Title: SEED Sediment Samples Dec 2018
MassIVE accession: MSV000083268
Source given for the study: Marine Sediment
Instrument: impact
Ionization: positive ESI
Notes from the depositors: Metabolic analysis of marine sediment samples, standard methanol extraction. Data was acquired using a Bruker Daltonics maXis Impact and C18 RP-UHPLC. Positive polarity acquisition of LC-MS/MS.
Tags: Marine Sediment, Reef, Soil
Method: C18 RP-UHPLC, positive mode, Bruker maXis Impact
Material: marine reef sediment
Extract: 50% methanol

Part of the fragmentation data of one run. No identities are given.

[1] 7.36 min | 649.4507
177.1103 17
303.2289 30
646.3661 18
649.4510 999

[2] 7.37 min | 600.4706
89.0590 999
133.0849 553
177.1133 240
227.1999 486
303.2282 292
401.2152 271

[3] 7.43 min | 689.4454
133.0861 39
297.2428 29
303.2315 48
307.2645 49
687.4319 150
689.4437 999

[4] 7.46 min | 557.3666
275.1598 25
443.2318 30
555.3551 121
557.3667 999

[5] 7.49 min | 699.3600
89.0569 30
227.1956 35
309.2714 33
655.0563 30
699.3618 999

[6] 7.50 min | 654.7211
133.0856 68
227.1990 95
307.2666 168
363.1713 89
543.1822 62
610.7046 42
611.0292 72
611.3701 58
652.7224 71
654.7181 999

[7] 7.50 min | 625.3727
393.9691 28
455.9870 24
475.9931 29
477.9896 45
540.0051 116
541.0060 23
558.0173 37
622.0283 999
623.0315 249
625.3686 26

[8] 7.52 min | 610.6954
89.0594 44
133.0850 51
227.1991 118
307.2610 128
308.2645 61
325.2748 46
607.3885 77
608.6851 47
609.0267 48
610.6951 999

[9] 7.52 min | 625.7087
393.9685 57
475.9979 48
477.9925 77
540.0055 175
541.0090 92
558.0176 51
622.0287 999
623.0311 932
624.0322 206
625.7047 140

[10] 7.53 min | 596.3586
135.1177 45
227.2004 120
253.2148 42
307.2630 245
308.2676 68
594.0074 67
594.3420 67
594.6837 65
596.3519 999

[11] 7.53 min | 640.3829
89.0598 105
144.0830 65
227.1968 220
307.2602 149
309.2763 65
581.3616 79
596.0201 330
596.6789 81
625.3756 136
640.3797 999

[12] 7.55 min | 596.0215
177.1134 39
227.2008 83
307.2623 137
437.2393 46
570.3413 37
581.6699 39
592.8549 46
594.0153 88
594.3515 50
596.0182 999

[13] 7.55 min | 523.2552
227.2003 157
255.2327 50
523.2548 999

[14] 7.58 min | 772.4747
89.0592 44
95.0844 12
101.0582 15
133.0844 76
177.1126 23
263.2389 15
307.2641 148
308.2633 37
769.4619 29
772.4703 999

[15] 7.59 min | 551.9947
89.0593 92
95.0878 101
177.1061 90
277.0983 109
308.2623 108
519.3353 103
550.3216 102
551.9938 999

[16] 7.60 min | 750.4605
89.0584 29
109.0995 15
133.0851 48
177.1113 21
307.2645 145
308.2711 29
684.4153 18
747.4492 26
748.4432 18
750.4588 999

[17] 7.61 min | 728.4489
89.0589 29
133.0851 39
177.1131 25
307.2649 149
308.2672 33
309.2751 15
662.4037 16
725.4346 29
725.9340 15
728.4447 999

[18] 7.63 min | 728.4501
131.0708 15
133.0855 33
135.1218 12
255.2294 25
307.2613 97
308.2692 29
662.4031 20
725.4401 18
725.9348 36
728.4468 999

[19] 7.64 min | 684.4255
89.0598 26
107.0839 17
133.0845 73
177.1120 50
307.2639 169
308.2681 34
681.4113 32
681.9218 33
682.4122 17
684.4218 999

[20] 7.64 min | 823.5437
89.0592 16
133.0835 13
255.2319 15
256.2368 18
305.2525 73
307.2635 21
794.4828 14
794.9766 12
795.4819 13
823.5449 999

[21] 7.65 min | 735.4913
255.2317 5
507.2759 14
706.4372 7
735.4911 999

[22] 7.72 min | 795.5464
794.4794 8
794.9847 6
795.4197 10
795.5471 999

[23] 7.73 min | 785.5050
103.0749 21
133.0849 21
147.0991 12
169.1941 12
283.2594 20
782.4839 59
782.9861 45
783.4938 23
783.9859 26
785.5036 999

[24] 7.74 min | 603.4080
132.9848 31
505.3498 56
559.0084 33
603.4060 999

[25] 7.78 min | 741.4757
133.0846 35
227.1974 26
283.2637 72
284.2650 27
329.2425 16
738.4548 249
738.9555 212
739.4656 111
739.9607 44
741.4760 999

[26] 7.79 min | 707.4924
283.2643 5
707.4916 999

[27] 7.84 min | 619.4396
331.9536 26
393.9714 57
413.9788 40
415.9734 35
455.9849 54
475.9951 56
477.9897 92
540.0062 265
558.0150 87
619.4396 999

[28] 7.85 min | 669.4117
89.0620 13
133.0846 22
144.0751 18
281.2495 16
283.2592 26
307.2646 46
308.2685 20
611.3652 9
667.4348 31
669.4118 999

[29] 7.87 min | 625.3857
393.9714 32
455.9874 25
475.9941 34
477.9897 53
540.0067 134
541.0101 27
558.0180 41
622.0288 999
623.0314 274
625.3843 360

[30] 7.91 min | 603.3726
89.0576 11
95.0827 7
109.1026 6
133.0847 14
144.0772 6
177.1163 14
307.2607 50
308.2698 10
603.3704 999

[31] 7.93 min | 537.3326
89.0584 17
95.0843 9
109.0998 8
123.1174 8
133.0840 23
307.2628 63
308.2667 15
309.2763 8
534.3210 6
537.3315 999

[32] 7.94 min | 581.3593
307.2626 78
515.3188 61
516.3204 23
558.0123 39
579.3520 44
581.3584 999

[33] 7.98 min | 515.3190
256.2603 41
283.2580 17
284.2640 19
307.2622 62
393.2096 19
512.5084 39
513.4991 19
515.3192 999

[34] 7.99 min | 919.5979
307.2622 9
308.2669 8
919.5977 999

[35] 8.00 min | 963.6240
149.0615 5
290.2587 6
307.2635 30
308.2622 8
309.2752 5
831.5462 6
875.5753 14
960.6784 7
963.6237 999

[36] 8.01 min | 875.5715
307.2630 7
308.2664 6
875.5716 999

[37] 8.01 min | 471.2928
468.2821 91
468.7830 58
471.2924 999

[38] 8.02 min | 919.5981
307.2631 19
308.2675 10
831.5511 5
919.5976 999

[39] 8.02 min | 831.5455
831.5450 999

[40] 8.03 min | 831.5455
307.2629 5
831.5452 999

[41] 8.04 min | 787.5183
787.5188 999

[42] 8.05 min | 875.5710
307.2619 13
743.4896 53
744.4889 33
787.5225 37
788.5227 31
873.5482 13
875.5710 999

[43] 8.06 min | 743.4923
743.4921 999

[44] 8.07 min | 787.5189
308.2653 6
787.5186 999

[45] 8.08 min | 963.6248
133.0869 6
307.2631 13
308.2640 9
787.5252 6
959.6744 8
963.6252 999

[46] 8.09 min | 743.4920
307.2612 6
743.4916 999

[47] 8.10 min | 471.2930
307.1107 90
471.2927 999

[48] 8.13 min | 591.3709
81.0687 38
89.0595 44
109.1000 76
133.0850 102
283.2605 107
307.2620 854
308.2661 220
351.2897 39
589.4311 46
591.3712 999

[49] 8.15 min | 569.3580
283.2614 29
567.3867 999
569.3589 272

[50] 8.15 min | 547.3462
95.0841 8
109.0989 8
119.0832 7
133.0835 6
283.2625 155
284.2674 27
307.2628 101
308.2633 18
544.3373 6
547.3445 999

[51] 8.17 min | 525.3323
283.2621 146
284.2661 31
523.3607 999
525.3315 739

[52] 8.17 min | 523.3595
133.0829 11
283.2628 131
284.2663 30
285.2668 6
523.3596 999

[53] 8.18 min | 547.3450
283.2621 233
307.2600 76
547.3459 999

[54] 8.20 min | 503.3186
135.1161 6
283.2623 185
284.2663 37
308.2677 12
377.2119 8
501.3672 11
503.3183 999

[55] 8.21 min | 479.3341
89.0590 62
133.0871 41
218.0988 49
283.2628 999
284.2655 239
479.3335 974

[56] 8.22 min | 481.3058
283.2595 120
284.2654 41
479.3346 106
481.3055 999

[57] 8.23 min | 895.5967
283.2625 11
284.2655 10
895.5981 999

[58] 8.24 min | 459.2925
200.1995 113
240.1070 64
256.2616 59
277.0948 71
283.2619 507
456.2769 74
459.2925 999

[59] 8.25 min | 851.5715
283.2620 10
284.2648 8
851.5710 999

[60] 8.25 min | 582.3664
95.0844 5
133.0850 9
309.2778 108
310.2826 30
393.2117 6
558.0194 6
582.3657 999
